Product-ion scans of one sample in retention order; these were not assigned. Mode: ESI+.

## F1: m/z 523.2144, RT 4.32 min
523.2206 100
521.3062 50
463.1964 33
521.2504 29
521.3505 28
520.3317 24
520.2930 20
343.1562 11
445.0289 10
137.0933 10
157.0820 9
198.1068 9
143.0997 8
167.0671 8
201.1226 8
209.1541 8
220.1474 8
169.0187 7

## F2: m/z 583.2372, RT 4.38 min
583.2395 100
523.2135 28
463.1959 23
201.1250 20
581.2980 20
581.3647 17
580.3544 16
338.0987 14
337.0978 13
563.3507 12
581.2474 10
580.3073 10
404.1736 10
121.0658 9
323.1867 9
379.2390 9
406.1831 9
79.0553 8

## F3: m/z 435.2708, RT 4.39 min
435.2700 100
433.2577 33
433.2128 13
177.1305 4
299.1770 4
417.2115 4
433.1551 4
196.0817 4
223.0915 4
133.1089 3
265.1374 3
127.1114 3
379.1856 3
109.0968 3
171.1088 2
227.1243 2
117.0703 2
163.0714 2

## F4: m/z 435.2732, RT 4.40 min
435.2701 100
433.2543 39
433.2171 17
222.9799 4
276.1433 4
173.1308 4
155.1131 4
306.8570 3
416.2604 3
417.2702 3
137.0942 3
262.1955 3
211.0612 3
163.1535 3
195.0954 3
249.1498 3
135.0799 3
240.8954 3

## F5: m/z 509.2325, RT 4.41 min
509.2350 100
507.2566 40
507.2948 20
507.3443 14
145.0613 11
506.3320 11
149.0321 7
237.1544 7
211.1558 7
381.1807 7
507.1912 7
257.1211 6
299.1303 6
301.1374 6
145.0998 6
411.1349 6
399.1873 5
411.2288 5

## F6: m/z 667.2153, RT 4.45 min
353.0994 100
337.1046 53
354.1031 21
338.1077 9
365.1378 3
355.1058 3
337.2018 3
123.0803 2
665.4342 2
665.3777 2

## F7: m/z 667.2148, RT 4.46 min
353.0998 100
337.1040 49
354.1053 22
338.1064 10
665.3939 7
335.1813 4
353.0534 4
664.3571 4
351.1837 3
324.2571 3
353.2319 2
337.1722 2
356.1111 2
355.1010 2
141.0756 2
523.2686 2
337.2003 2
623.3026 2

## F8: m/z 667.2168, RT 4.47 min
353.0994 100
337.1038 43
354.1032 19
665.3395 5
353.0530 5
665.4310 4
353.2302 4
338.1103 4
181.1232 3
355.1120 3
355.1695 3
479.2431 2
202.0639 2
339.1119 2
261.1490 2
351.2026 2
663.4140 2
167.1090 2

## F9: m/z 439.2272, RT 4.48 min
439.2310 100
437.2808 11
437.2207 10
345.1939 7
437.1070 7
195.0943 7
233.1304 7
109.0666 7
99.0850 6
262.9721 6
408.0729 6
323.2180 6
163.0104 6
201.1283 6
308.9126 5
179.9990 5
186.1357 5
334.1779 5

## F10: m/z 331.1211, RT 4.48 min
149.0596 100
165.0558 39
121.0282 19
150.0645 12
329.1697 6
149.1299 5
177.1649 4
166.0615 4
105.0333 4
294.1584 4
100.0471 3
106.0390 3
127.1123 3
143.1138 3
198.0576 3
207.1268 3
121.1049 3
143.0274 3

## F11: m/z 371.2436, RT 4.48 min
371.2395 100
310.3205 11
188.1139 9
369.1764 9
105.0343 9
301.1241 9
101.0593 9
264.0851 9
215.0605 8
204.0899 8
132.0101 8
243.2077 8
369.2557 8
119.0480 7
147.0762 7
149.0573 7
281.0865 7
96.0907 7

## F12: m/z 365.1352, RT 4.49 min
365.1341 100
363.2079 9
363.1858 5
95.0549 4
191.1060 3
277.1282 2
307.2115 2
123.0406 2
183.0691 2
223.1624 2
228.0800 2
253.1044 2
267.1153 2
343.9278 2
93.0733 2
113.0608 2
215.0764 2
311.0914 2

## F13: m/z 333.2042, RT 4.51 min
149.0585 100
333.2030 65
121.0303 19
123.0458 12
195.1045 10
150.0602 9
165.0503 8
331.2104 7
105.0332 7
156.0796 6
331.1515 6
188.2379 6
99.0396 6
95.0516 5
165.1207 5
199.1652 5
287.1521 5
113.0537 5

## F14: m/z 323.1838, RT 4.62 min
323.1826 100
321.1689 48
109.1031 15
289.1769 15
321.2323 14
159.1216 13
218.1006 12
165.0849 11
87.0399 10
233.1972 9
205.1101 9
293.1749 9
308.1541 9
245.0622 9
264.1186 9
166.1086 8
119.1021 8
229.1068 8

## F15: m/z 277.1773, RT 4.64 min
277.1797 100
95.0817 13
275.2219 11
159.1199 10
225.1317 9
154.0489 8
237.1729 8
265.1183 8
109.0997 8
149.0999 7
257.0697 7
131.0845 6
163.1106 6
147.1152 6
264.1265 6
137.0974 6
177.1206 5
210.9938 5

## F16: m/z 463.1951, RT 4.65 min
463.1945 100
347.1111 11
461.2522 11
409.2528 5
241.1502 5
348.1118 4
117.0106 4
251.1634 3
461.2145 3
229.0837 3
197.8546 3
235.1367 3
461.3354 3
140.0854 3
224.1007 3
259.1164 3
444.2722 3
445.0477 3

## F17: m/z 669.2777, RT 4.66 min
669.2711 100
227.1452 34
609.2505 32
667.3332 24
337.1069 20
549.2256 19
489.2100 16
429.1768 12
369.1612 12
169.0981 10
211.1172 10
185.1297 9
309.1458 9
352.2188 9
353.1944 9
610.2587 9
143.0870 8
666.3647 8

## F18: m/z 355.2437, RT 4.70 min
355.2457 100
353.2247 45
337.1706 15
123.0795 14
313.2172 11
200.0985 11
335.1890 11
157.1192 10
85.0633 10
328.8701 9
128.0460 9
263.1709 9
80.9516 8
277.2119 8
123.1137 8
181.0469 8
194.0448 8
226.0286 8

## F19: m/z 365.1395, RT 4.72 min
363.2112 100
363.1751 71
251.1303 68
324.0840 52
243.1020 40
216.1156 39
139.1147 37
245.1576 37
283.1003 37
219.1409 36
111.1199 35
151.1121 35
173.1398 35
76.9827 34
175.1108 34
347.2379 34
276.1708 33
298.1686 33

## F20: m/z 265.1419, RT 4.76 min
265.1408 100
232.9280 9
156.8517 8
97.1025 8
227.0206 7
95.0843 7
159.1153 7
225.9852 6
236.1293 6
263.1060 6
137.0904 6
246.1714 6
105.0757 6
191.0815 6
216.1197 6
113.0605 6
211.0987 6
151.1138 5

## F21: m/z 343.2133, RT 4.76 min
163.0771 100
105.0322 14
343.2141 12
341.1629 10
97.1002 8
127.1101 8
240.2371 6
327.1940 6
279.1922 6
171.0978 6
95.0178 5
313.1419 5
289.1767 5
302.1674 5
189.1317 5
207.1080 5
277.2291 4
139.0722 4

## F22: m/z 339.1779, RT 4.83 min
337.1047 100
339.1762 12
337.2356 4
337.2120 3

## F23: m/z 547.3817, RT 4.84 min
547.3803 100
337.1051 60
545.2854 28
545.3456 25
338.1057 25
233.0787 24
529.3462 11
149.0567 11
289.1356 9
197.0849 9
309.1690 9
229.1372 8
327.1406 8
528.2733 8
397.2364 7
431.2512 6
526.0024 6
165.1335 6

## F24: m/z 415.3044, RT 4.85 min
415.3007 100
413.2582 14
399.4496 11
353.2123 10
280.2409 9
413.1747 9
124.0873 9
284.1873 9
193.1188 9
329.0894 9
191.1780 8
352.2092 8
272.2325 8
356.2182 8
291.1420 8
107.0518 7
126.0926 7
134.1050 7

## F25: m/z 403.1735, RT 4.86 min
403.1730 100
401.2573 17
401.1912 12
233.1138 10
266.0775 7
192.0748 7
241.1435 7
239.0998 7
278.1359 7
341.1426 7
384.1623 7
359.0743 6
108.0936 6
165.0910 6
93.0714 6
327.2033 6
201.1486 5
151.0404 5

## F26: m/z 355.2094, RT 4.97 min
355.2090 100
149.0583 30
191.0705 27
353.2296 13
167.0424 8
227.0568 8
110.0661 7
285.1566 7
335.2268 6
171.1000 6
254.1758 6
79.0559 5
105.0209 5
172.0491 5
192.0713 5
267.0346 5
309.1256 5
237.1159 5

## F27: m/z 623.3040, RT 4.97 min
623.3057 100
621.4141 84
337.1034 22
436.2092 13
435.1895 12
437.2165 10
621.3217 9
189.1127 9
209.0773 9
347.8467 8
365.1361 8
477.9826 8
441.0058 7
611.8696 7
581.3110 7
165.0943 7
379.2088 7
607.3674 6

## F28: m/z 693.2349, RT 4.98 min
337.1068 100
338.1046 17
365.1289 15
691.4178 13
399.1613 12
691.4962 11
690.3539 11
689.7298 10
333.2117 9
365.2051 9
377.1907 9
379.1772 9
575.2429 9
278.2256 9
505.2939 8
505.3236 8
691.3300 8
191.1085 8

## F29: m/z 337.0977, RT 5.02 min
335.2191 100
335.1830 26
227.0535 15
179.1436 13
247.1635 13
319.2008 13
317.2158 12
229.1100 12
191.1037 11
266.1014 11
113.0981 10
322.0181 10
83.0109 10
149.0589 10
242.9706 9
263.0797 9
295.1771 9

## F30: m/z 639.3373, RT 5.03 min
639.3306 100
636.4339 44
635.4377 27
637.3009 26
637.4352 23
636.3346 21
637.3669 21
337.1056 19
261.1119 15
635.4037 14
365.1573 12
615.4055 12
625.0267 12
267.1587 11
592.1127 11
217.1554 11
371.1779 10
230.9014 10

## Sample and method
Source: Homo sapiens
Instrument: maXis
Preparation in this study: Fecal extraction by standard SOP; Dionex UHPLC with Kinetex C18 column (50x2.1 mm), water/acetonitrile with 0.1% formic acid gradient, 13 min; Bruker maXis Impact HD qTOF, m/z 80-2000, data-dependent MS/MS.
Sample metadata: material: feces
Project: Danone fermentation study
